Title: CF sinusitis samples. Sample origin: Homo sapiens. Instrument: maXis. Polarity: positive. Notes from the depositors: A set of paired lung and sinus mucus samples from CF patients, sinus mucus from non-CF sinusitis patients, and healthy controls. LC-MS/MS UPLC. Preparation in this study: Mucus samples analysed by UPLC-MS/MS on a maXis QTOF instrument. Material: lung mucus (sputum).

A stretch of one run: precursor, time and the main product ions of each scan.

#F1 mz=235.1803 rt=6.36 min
	[134.945:89]
	[155.920:81]
	[170.927:75]
	[170.971:85]
	[172.978:91]
	[177.915:80]
	[182.936:88]
	[200.953:100]
	[216.934:99]
	[221.927:78]

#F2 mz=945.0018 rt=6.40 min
	[658.795:68]
	[723.686:68]
	[764.656:61]
	[783.649:58]
	[794.186:70]
	[808.739:77]
	[816.653:100]
	[865.120:61]
	[879.433:62]
	[944.989:59]

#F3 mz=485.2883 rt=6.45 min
	[252.869:52]
	[268.950:53]
	[294.896:68]
	[312.913:54]
	[313.283:100]
	[328.389:51]
	[340.898:55]
	[382.318:60]
	[415.344:54]
	[436.307:53]

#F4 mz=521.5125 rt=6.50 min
	[104.107:61]
	[323.109:60]
	[399.020:75]
	[421.785:66]
	[427.860:73]
	[442.494:62]
	[449.842:76]
	[454.845:67]
	[480.496:64]
	[514.285:100]

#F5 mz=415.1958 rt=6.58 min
	[136.922:100]
	[147.970:27]
	[154.933:78]
	[172.943:72]
	[319.207:28]
	[331.226:28]
	[333.134:26]
	[354.873:33]
	[357.883:30]
	[372.878:43]

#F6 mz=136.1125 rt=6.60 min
	[105.058:56]
	[106.062:39]
	[116.929:34]
	[118.067:30]
	[119.068:61]
	[120.082:100]
	[120.943:32]
	[121.091:51]
	[122.088:39]
	[134.095:58]

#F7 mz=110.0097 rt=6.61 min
	[97.991:100]

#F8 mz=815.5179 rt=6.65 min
	[184.075:83]
	[194.089:27]
	[208.003:26]
	[215.058:27]
	[438.205:28]
	[591.024:27]
	[653.712:27]
	[680.632:36]
	[746.722:24]
	[815.517:100]

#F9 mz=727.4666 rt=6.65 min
	[104.108:25]
	[186.080:28]
	[339.289:29]
	[552.872:44]
	[603.744:29]
	[613.199:29]
	[628.687:27]
	[683.069:26]
	[706.766:27]
	[727.464:100]

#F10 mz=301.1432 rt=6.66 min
	[136.931:100]
	[139.070:40]
	[176.091:37]
	[187.922:46]
	[200.927:37]
	[201.913:38]
	[243.057:35]
	[252.898:35]
	[258.908:39]
	[259.969:34]

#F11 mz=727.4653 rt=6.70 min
	[184.070:10]
	[327.215:11]
	[507.743:12]
	[554.347:12]
	[559.819:11]
	[582.765:11]
	[624.726:10]
	[641.789:11]
	[725.561:11]
	[727.463:100]

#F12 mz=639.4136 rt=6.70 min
	[292.899:9]
	[337.281:9]
	[477.219:8]
	[488.032:11]
	[496.820:15]
	[502.854:13]
	[504.099:8]
	[524.772:10]
	[576.192:8]
	[639.415:100]

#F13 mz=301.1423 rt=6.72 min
	[171.932:53]
	[194.909:95]
	[197.041:58]
	[212.922:100]
	[230.930:93]
	[233.941:53]
	[236.962:64]
	[237.931:58]
	[245.858:63]
	[280.952:54]

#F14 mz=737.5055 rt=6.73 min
	[184.073:22]
	[279.143:20]
	[385.121:22]
	[566.758:25]
	[582.251:23]
	[583.765:23]
	[591.765:20]
	[601.834:17]
	[612.918:23]
	[737.510:100]

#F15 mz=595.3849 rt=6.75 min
	[104.108:6]
	[226.966:6]
	[364.673:6]
	[422.791:5]
	[476.302:6]
	[514.768:5]
	[527.274:6]
	[529.841:5]
	[573.082:5]
	[595.382:100]

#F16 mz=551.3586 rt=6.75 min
	[208.002:15]
	[287.140:14]
	[341.302:24]
	[343.313:14]
	[381.120:14]
	[396.895:14]
	[398.876:17]
	[426.852:14]
	[480.486:14]
	[551.358:100]

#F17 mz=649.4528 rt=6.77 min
	[133.090:22]
	[184.076:20]
	[216.980:21]
	[357.160:18]
	[437.202:18]
	[479.805:21]
	[492.827:19]
	[545.066:20]
	[548.752:20]
	[649.457:100]

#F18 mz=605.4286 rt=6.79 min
	[200.955:8]
	[205.072:11]
	[226.960:9]
	[341.409:10]
	[356.093:9]
	[434.932:9]
	[498.823:9]
	[521.786:11]
	[596.567:9]
	[605.429:100]

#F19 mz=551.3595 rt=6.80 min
	[106.052:13]
	[163.144:10]
	[182.032:13]
	[426.844:12]
	[450.750:14]
	[451.486:13]
	[455.249:11]
	[513.121:11]
	[514.307:13]
	[551.365:100]

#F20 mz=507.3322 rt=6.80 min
	[292.361:9]
	[314.923:8]
	[332.880:8]
	[344.878:9]
	[422.811:9]
	[437.247:9]
	[461.280:9]
	[469.534:9]
	[493.172:8]
	[507.334:100]

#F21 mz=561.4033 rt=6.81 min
	[345.178:9]
	[388.817:9]
	[388.900:8]
	[403.217:7]
	[418.827:10]
	[440.817:8]
	[476.441:8]
	[512.742:9]
	[559.334:8]
	[561.402:100]

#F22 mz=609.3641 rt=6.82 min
	[203.099:17]
	[414.849:13]
	[419.846:22]
	[467.793:17]
	[470.358:17]
	[482.346:17]
	[488.933:18]
	[561.096:16]
	[607.421:16]
	[609.358:100]

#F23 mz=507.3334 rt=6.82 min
	[324.875:11]
	[365.159:11]
	[371.883:11]
	[388.887:11]
	[390.844:11]
	[414.829:11]
	[423.307:10]
	[424.179:12]
	[443.147:12]
	[507.332:100]

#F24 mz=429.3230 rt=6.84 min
	[135.120:8]
	[174.157:12]
	[214.908:7]
	[223.930:8]
	[261.132:7]
	[297.291:11]
	[318.205:7]
	[324.330:11]
	[333.905:9]
	[429.321:100]

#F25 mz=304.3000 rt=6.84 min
	[91.053:42]
	[118.000:47]
	[182.930:40]
	[213.915:36]
	[237.882:40]
	[257.227:35]
	[260.914:76]
	[263.913:38]
	[269.943:44]
	[304.303:100]

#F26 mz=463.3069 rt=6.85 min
	[171.065:11]
	[194.935:11]
	[248.853:12]
	[321.212:16]
	[339.220:14]
	[362.839:12]
	[375.145:14]
	[382.828:11]
	[422.210:11]
	[463.304:100]

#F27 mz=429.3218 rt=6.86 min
	[135.005:7]
	[154.950:7]
	[174.147:13]
	[324.331:7]
	[341.369:7]
	[346.317:7]
	[357.868:8]
	[366.873:7]
	[407.183:9]
	[429.321:100]

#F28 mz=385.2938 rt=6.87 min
	[102.103:16]
	[248.932:16]
	[274.867:20]
	[276.003:17]
	[286.844:16]
	[300.913:18]
	[304.229:16]
	[306.908:20]
	[321.890:16]
	[385.293:100]

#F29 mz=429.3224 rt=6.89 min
	[116.105:39]
	[133.102:27]
	[174.152:31]
	[175.147:24]
	[232.938:24]
	[317.925:29]
	[339.067:22]
	[342.889:23]
	[367.884:26]
	[429.322:100]

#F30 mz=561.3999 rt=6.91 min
	[131.013:6]
	[193.083:6]
	[197.086:5]
	[257.128:8]
	[274.907:5]
	[370.880:6]
	[399.023:6]
	[487.785:5]
	[528.074:6]
	[561.399:100]
